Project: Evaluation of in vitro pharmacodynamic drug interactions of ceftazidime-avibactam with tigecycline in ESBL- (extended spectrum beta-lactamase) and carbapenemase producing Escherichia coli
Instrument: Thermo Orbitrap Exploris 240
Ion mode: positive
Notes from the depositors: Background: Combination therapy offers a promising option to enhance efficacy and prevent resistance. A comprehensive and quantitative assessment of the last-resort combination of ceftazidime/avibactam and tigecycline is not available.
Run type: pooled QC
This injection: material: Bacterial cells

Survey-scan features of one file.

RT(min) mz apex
10.55 227.1024 2.2e6
10.55 343.2336 1.4e6
10.55 293.1129 1.2e6
10.55 467.2607 1.2e6
10.55 520.2760 9.4e5
10.55 346.1606 5.3e5
10.56 221.1130 4.2e6
10.56 147.0762 3.4e6
10.56 581.8136 1.2e6
10.56 275.1348 1.0e6
10.56 230.1133 8.5e5
10.56 348.1639 5.1e5
10.58 458.2969 8.5e5
10.58 203.1024 7.3e5
10.59 359.2649 9.5e5
10.59 556.2718 9.1e5
10.61 414.1979 9.5e5
10.61 511.3231 7.5e5
10.62 72.0806 2.3e6
10.62 562.2708 8.7e5
10.62 358.1717 5.3e5
10.64 118.0861 3.6e6
10.64 150.0581 2.7e6
10.65 345.2240 1.5e6
10.65 288.2219 4.9e5
10.67 495.2666 5.3e5
10.69 288.2694 5.7e5
10.70 288.2109 2.0e6
10.70 323.1839 1.6e6
10.70 575.3979 1.1e6
10.70 310.1844 8.0e5
10.70 612.2978 6.6e5
10.72 70.0638 1.5e6
10.72 609.3820 7.4e5
10.73 289.1999 4.7e6
10.73 72.0805 1.9e6
10.75 104.0704 2.7e6
10.75 203.1500 2.1e6
10.75 237.0901 1.7e6
10.75 189.0868 1.4e6
10.75 272.1349 1.2e6
10.75 362.1554 6.8e5
10.75 72.0512 6.2e5
10.76 176.1028 5.3e6
10.76 166.0861 4.4e6
10.76 159.0762 3.5e6
10.76 288.1879 5.9e5
10.76 84.0804 5.2e5
10.79 259.2125 5.4e5
10.81 90.0548 4.0e6
10.81 603.3336 2.6e6
10.82 519.3855 7.4e5
10.84 274.1872 4.2e6
10.84 260.1999 2.3e6
10.84 84.0442 1.0e6
10.84 467.2607 8.8e5
10.84 372.2367 8.7e5
10.84 186.6221 7.3e5
10.84 744.3507 5.3e5
10.85 428.2611 1.7e6
10.85 260.1886 9.0e5
10.85 389.1189 5.5e5
10.87 330.1768 1.8e6
10.87 403.2294 1.2e6
10.87 290.2086 1.1e6
10.87 359.2397 8.3e5
10.89 457.2399 4.9e6
10.89 346.1829 1.6e6
10.89 414.1979 9.8e5
10.89 175.1187 7.1e5
10.90 148.0554 1.8e6
10.90 288.1941 1.3e6
10.90 148.0844 9.9e5
10.92 267.1006 5.0e6
10.92 343.1720 2.0e6
10.92 148.0351 1.2e6
10.92 148.0674 8.9e5
10.92 148.0662 8.4e5
10.92 290.1344 6.2e5
10.92 444.2812 6.1e5
10.92 150.0668 5.2e5
10.93 148.0564 4.0e6
10.93 218.1245 4.0e6
10.93 153.0770 1.6e6
10.93 297.1076 1.1e6
10.93 556.3194 1.1e6
10.93 130.0464 1.0e6
10.93 85.0283 9.4e5
10.93 290.2092 9.0e5
10.95 476.2819 1.3e6
10.95 495.0775 9.3e5
10.96 131.0337 1.6e6
10.96 103.0581 1.4e6
10.96 295.1780 6.8e5
10.96 451.2658 6.3e5
10.98 228.4169 7.1e5
10.98 277.1545 6.8e5
10.99 129.1021 2.1e6
10.99 84.0807 1.1e6
10.99 244.1290 1.1e6
